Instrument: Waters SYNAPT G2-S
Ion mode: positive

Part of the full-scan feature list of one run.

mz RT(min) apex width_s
241.038 10.08 5.8e2 16
573.999 10.08 5.8e2 4
736.010 10.08 5.4e2 5
241.019 10.08 4.9e2 12
644.995 10.10 2.7e3 7
429.499 10.10 2.2e3 4
327.019 10.10 2.0e3 13
195.050 10.10 1.8e3 14
658.975 10.10 1.8e3 13
740.972 10.10 1.7e3 12
141.039 10.10 1.5e3 28
273.045 10.10 1.5e3 14
536.996 10.10 1.4e3 4
430.499 10.10 1.2e3 4
739.157 10.10 1.1e3 5
478.487 10.10 8.9e2 7
152.036 10.10 8.8e2 13
535.996 10.10 8.2e2 6
265.019 10.10 8.0e2 10
215.003 10.10 7.8e2 5
477.986 10.10 7.6e2 4
125.008 10.10 7.0e2 25
506.006 10.10 5.6e2 9
153.003 10.10 5.5e2 25
476.080 10.10 5.3e2 4
624.951 10.11 8.3e2 23
838.950 10.11 5.7e2 12
230.991 10.17 9.5e2 8
347.027 10.17 5.8e2 8
463.072 10.17 5.6e2 17
214.026 10.18 1.3e3 17
172.015 10.18 1.1e3 22
185.041 10.18 8.8e2 7
450.982 10.18 8.2e2 13
170.036 10.18 7.7e2 25
274.043 10.18 7.6e2 25
151.041 10.18 7.5e2 13
143.019 10.18 6.6e2 13
168.032 10.18 6.3e2 20
196.993 10.18 6.1e2 24
660.973 10.18 5.8e2 12
152.019 10.18 5.4e2 24
296.994 10.20 2.1e3 8
143.030 10.20 1.7e3 13
125.026 10.20 1.4e3 28
126.022 10.20 1.4e3 28
169.046 10.20 1.3e3 13
176.019 10.20 1.3e3 24
410.988 10.20 1.0e3 12
213.037 10.20 9.5e2 13
140.055 10.20 9.5e2 25
173.011 10.20 9.4e2 25
192.014 10.20 9.3e2 22
505.126 10.20 9.1e2 3
210.024 10.20 8.3e2 24
645.998 10.20 8.1e2 12
339.003 10.20 7.4e2 7
633.007 10.20 7.2e2 3
257.014 10.20 7.1e2 14
186.031 10.20 7.1e2 22
149.026 10.20 6.7e2 27
830.038 10.20 6.1e2 10
489.021 10.20 6.1e2 12
225.009 10.20 5.8e2 25
545.133 10.20 5.6e2 10
197.029 10.20 4.9e2 16
837.027 10.22 1.2e3 8
148.024 10.22 1.1e3 18
142.037 10.22 1.0e3 9
357.016 10.22 8.4e2 8
333.070 10.22 7.1e2 7
144.031 10.22 5.1e2 8
273.119 10.22 5.1e2 7
311.101 10.25 2.7e3 6
245.124 10.25 1.0e3 5
400.996 10.25 9.2e2 16
403.155 10.25 7.5e2 18
187.027 10.25 6.0e2 9
335.137 10.25 5.0e2 9
241.103 10.26 1.5e3 13
643.107 10.26 1.1e3 12
753.136 10.26 1.0e3 13
193.133 10.26 8.5e2 22
176.107 10.26 7.4e2 12
223.092 10.26 7.3e2 14
194.117 10.26 7.3e2 10
731.166 10.26 6.0e2 10
211.092 10.26 5.8e2 18
271.113 10.26 5.6e2 10
313.124 10.26 5.5e2 8
224.077 10.26 4.8e2 13
188.176 10.28 2.5e3 27
429.110 10.28 2.5e3 11
539.138 10.28 2.4e3 10
331.148 10.28 1.9e3 10
347.120 10.28 1.9e3 10
180.102 10.28 1.8e3 8
110.060 10.28 1.4e3 7
212.128 10.28 1.2e3 9
164.107 10.28 1.1e3 7
